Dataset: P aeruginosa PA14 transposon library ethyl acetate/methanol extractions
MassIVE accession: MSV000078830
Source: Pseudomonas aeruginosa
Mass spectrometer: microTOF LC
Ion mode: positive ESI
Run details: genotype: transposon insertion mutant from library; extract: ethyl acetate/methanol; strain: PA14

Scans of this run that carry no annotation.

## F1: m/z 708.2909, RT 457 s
(299.031, 15)|(315.047, 5)|(317.046, 7)
(399.101, 6)|(433.120, 14)|(651.216, 26)
(652.232, 9)|(653.214, 6)|(654.199, 6)
(667.244, 100)|(668.249, 28)|(669.240, 44)
(670.260, 9)|(686.254, 6)

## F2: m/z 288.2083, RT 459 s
(121.078, 7)|(128.056, 7)|(146.064, 21)
(147.067, 13)|(174.062, 15)|(175.064, 100)
(176.071, 17)|(186.058, 74)|(187.058, 12)
(188.070, 18)|(189.074, 12)|(200.068, 11)
(203.091, 6)|(286.185, 78)

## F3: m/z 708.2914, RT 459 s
(275.943, 7)|(316.040, 6)|(317.048, 6)
(383.091, 15)|(385.094, 8)|(433.122, 11)
(461.070, 6)|(651.219, 30)|(653.206, 14)
(667.239, 100)|(668.250, 25)|(669.238, 45)
(670.240, 12)|(687.242, 10)

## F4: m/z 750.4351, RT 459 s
(129.989, 5)|(335.064, 7)|(387.223, 7)
(617.498, 6)|(618.506, 5)|(653.329, 6)
(668.220, 5)|(691.292, 6)|(693.345, 17)
(694.341, 8)|(709.387, 100)|(710.387, 43)
(711.379, 33)|(712.393, 18)

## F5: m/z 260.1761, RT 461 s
(132.083, 9)|(146.063, 7)|(147.066, 22)
(148.069, 10)|(159.070, 37)|(172.075, 8)
(174.062, 12)|(175.065, 100)|(176.069, 10)
(186.051, 8)|(188.069, 17)|(203.100, 9)
(214.118, 9)|(258.155, 28)

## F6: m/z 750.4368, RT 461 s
(233.100, 6)|(386.183, 10)|(401.200, 6)
(575.378, 6)|(617.531, 7)|(638.271, 8)
(653.325, 6)|(693.362, 20)|(696.352, 6)
(709.385, 100)|(709.555, 8)|(710.383, 35)
(711.379, 27)|(712.450, 7)

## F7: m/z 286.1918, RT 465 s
(146.059, 34)|(159.062, 13)|(174.054, 53)
(175.066, 100)|(175.196, 14)|(176.069, 17)
(186.058, 81)|(188.078, 15)|(199.073, 14)
(201.080, 22)|(202.090, 15)|(214.085, 13)
(270.717, 16)|(284.307, 23)

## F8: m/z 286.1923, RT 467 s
(130.069, 17)|(151.046, 22)|(162.058, 23)
(174.051, 29)|(175.067, 68)|(183.064, 26)
(186.056, 98)|(187.113, 27)|(188.072, 100)
(200.072, 20)|(202.089, 33)|(216.110, 19)
(222.100, 23)|(243.152, 20)

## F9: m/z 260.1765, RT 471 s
(146.082, 16)|(147.077, 13)|(175.064, 100)
(176.070, 49)|(184.082, 17)|(186.052, 46)
(188.073, 26)|(189.088, 15)|(202.092, 14)
(216.137, 15)|(221.094, 11)|(224.089, 19)
(258.159, 10)

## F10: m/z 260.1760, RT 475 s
(104.049, 29)|(116.053, 19)|(134.060, 26)
(162.057, 22)|(175.067, 100)|(176.073, 32)
(186.053, 66)|(188.073, 57)|(198.089, 28)
(201.078, 36)|(244.149, 33)

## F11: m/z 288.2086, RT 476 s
(130.025, 14)|(144.047, 15)|(147.069, 56)
(156.076, 20)|(159.069, 14)|(175.065, 74)
(176.060, 34)|(183.089, 13)|(184.073, 24)
(186.058, 100)|(188.073, 90)|(189.079, 17)
(200.067, 21)|(286.181, 89)

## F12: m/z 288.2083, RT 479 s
(104.055, 9)|(146.067, 18)|(159.064, 17)
(162.065, 10)|(175.062, 38)|(176.063, 9)
(186.057, 36)|(187.052, 17)|(188.078, 15)
(189.079, 9)|(196.066, 9)|(202.086, 12)
(203.089, 10)|(286.178, 100)
